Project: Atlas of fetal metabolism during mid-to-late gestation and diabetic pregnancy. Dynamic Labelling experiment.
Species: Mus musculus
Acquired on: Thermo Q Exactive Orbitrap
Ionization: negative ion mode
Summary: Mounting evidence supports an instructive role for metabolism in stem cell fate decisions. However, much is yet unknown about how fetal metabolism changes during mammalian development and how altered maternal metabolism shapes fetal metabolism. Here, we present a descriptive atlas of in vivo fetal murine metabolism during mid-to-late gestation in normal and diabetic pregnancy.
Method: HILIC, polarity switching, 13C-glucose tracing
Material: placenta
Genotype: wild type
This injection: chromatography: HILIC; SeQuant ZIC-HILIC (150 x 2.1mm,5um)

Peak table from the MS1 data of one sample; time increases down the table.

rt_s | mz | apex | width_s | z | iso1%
444 | 307.0664 | 3.9e4 | 13 | - | -
444 | 234.9906 | 3.3e4 | 13 | - | -
444 | 267.0283 | 3.3e4 | 13 | - | -
444 | 312.1304 | 2.5e4 | 16 | - | -
444 | 171.0762 | 2.4e4 | 76 | - | -
444 | 199.1328 | 2.0e4 | 29 | - | -
447 | 148.0706 | 2.1e5 | 16 | - | -
447 | 101.0706 | 1.1e5 | 16 | - | -
447 | 365.1340 | 1.0e5 | 16 | - | -
447 | 189.0780 | 1.0e5 | 22 | - | -
447 | 460.1083 | 1.0e5 | 13 | - | -
447 | 664.1155 | 9.9e4 | 13 | - | -
447 | 297.9717 | 9.1e4 | 19 | - | -
447 | 180.0865 | 5.7e4 | 16 | - | -
447 | 454.1101 | 5.6e4 | 16 | - | -
447 | 107.0237 | 5.5e4 | 16 | - | -
447 | 187.1075 | 5.4e4 | 13 | - | -
447 | 399.0939 | 4.4e4 | 19 | - | -
447 | 337.0894 | 4.2e4 | 25 | - | -
447 | 314.0396 | 3.7e4 | 13 | - | -
447 | 443.1388 | 3.6e4 | 28 | - | -
447 | 406.9010 | 3.4e4 | 29 | - | -
447 | 313.0506 | 3.2e4 | 16 | - | -
447 | 82.0284 | 2.7e4 | 57 | - | -
447 | 128.0701 | 2.0e4 | 13 | - | -
450 | 356.1485 | 2.1e5 | 13 | - | -
450 | 114.0183 | 2.1e5 | 19 | - | -
450 | 493.0509 | 1.8e5 | 9 | - | -
450 | 276.0847 | 1.5e5 | 19 | - | -
450 | 109.0394 | 1.4e5 | 19 | - | -
450 | 319.0261 | 1.2e5 | 13 | - | -
450 | 146.0576 | 1.2e5 | 16 | - | -
450 | 159.0285 | 1.0e5 | 22 | - | -
450 | 278.0420 | 1.0e5 | 13 | - | -
450 | 298.0278 | 9.6e4 | 22 | - | -
450 | 376.0046 | 9.2e4 | 22 | - | -
450 | 152.0283 | 8.4e4 | 16 | - | -
450 | 245.0117 | 8.2e4 | 16 | - | -
450 | 183.0166 | 6.2e4 | 13 | - | -
450 | 361.0914 | 5.9e4 | 16 | - | -
450 | 375.9487 | 4.8e4 | 25 | - | -
450 | 155.0643 | 4.4e4 | 13 | - | -
450 | 232.0817 | 4.1e4 | 13 | - | -
450 | 296.0979 | 4.1e4 | 13 | - | -
450 | 202.0344 | 2.9e4 | 19 | - | -
450 | 84.0441 | 2.7e4 | 16 | - | -
450 | 140.9849 | 2.3e4 | 35 | - | -
450 | 130.0214 | 2.2e4 | 19 | - | -
454 | 299.0965 | 2.1e5 | 13 | - | -
454 | 424.0320 | 1.4e5 | 13 | - | -
454 | 188.1029 | 1.3e5 | 16 | - | -
454 | 145.0968 | 1.1e5 | 13 | - | -
454 | 272.1074 | 9.9e4 | 16 | - | -
454 | 242.0968 | 8.2e4 | 13 | - | -
454 | 557.1419 | 8.0e4 | 13 | - | -
454 | 173.0443 | 8.0e4 | 41 | - | -
454 | 466.1220 | 6.1e4 | 13 | - | -
454 | 273.0070 | 5.8e4 | 19 | - | -
454 | 396.1133 | 4.8e4 | 38 | - | -
454 | 379.1122 | 4.7e4 | 35 | - | -
454 | 265.0314 | 4.4e4 | 13 | - | -
454 | 191.0550 | 4.2e4 | 35 | - | -
454 | 202.0710 | 3.3e4 | 16 | - | -
454 | 95.0237 | 3.2e4 | 16 | - | -
454 | 192.0865 | 3.2e4 | 13 | - | -
454 | 155.1064 | 1.7e4 | 16 | - | -
457 | 368.0365 | 2.0e5 | 13 | - | -
457 | 333.0583 | 1.9e5 | 25 | - | -
457 | 321.1294 | 1.8e5 | 16 | - | -
457 | 341.1077 | 1.6e5 | 16 | 1 | 21
457 | 787.1144 | 9.2e4 | 13 | - | -
457 | 153.0268 | 8.9e4 | 13 | - | -
457 | 256.0586 | 6.7e4 | 13 | - | -
457 | 873.1872 | 6.0e4 | 10 | - | -
457 | 259.0566 | 5.2e4 | 16 | - | -
457 | 395.0116 | 4.3e4 | 16 | - | -
457 | 454.9781 | 4.0e4 | 13 | - | -
457 | 173.0554 | 3.6e4 | 16 | - | -
457 | 96.9587 | 1.9e4 | 25 | - | -
460 | 633.1204 | 2.2e5 | 13 | - | -
460 | 449.1068 | 1.3e5 | 22 | - | -
460 | 562.0339 | 1.2e5 | 13 | - | -
460 | 293.0980 | 1.2e5 | 19 | - | -
460 | 684.0824 | 1.1e5 | 16 | - | -
460 | 671.1544 | 9.8e4 | 13 | - | -
460 | 433.0556 | 9.3e4 | 25 | - | -
460 | 655.1033 | 6.1e4 | 13 | - | -
460 | 223.0272 | 3.5e4 | 51 | - | -
460 | 206.0457 | 3.1e4 | 19 | - | -
463 | 286.0727 | 1.3e5 | 22 | 1 | 22
463 | 121.0393 | 1.2e5 | 22 | - | -
463 | 218.0094 | 1.1e5 | 19 | - | -
463 | 186.0396 | 9.8e4 | 22 | - | -
463 | 971.1491 | 8.9e4 | 16 | 1 | 54
463 | 955.1867 | 7.5e4 | 13 | - | -
463 | 464.1064 | 5.4e4 | 13 | - | -
463 | 226.0324 | 4.0e4 | 16 | - | -
463 | 312.0554 | 3.8e4 | 16 | - | -
463 | 221.0760 | 3.5e4 | 13 | - | -
463 | 125.8988 | 3.5e4 | 54 | - | -
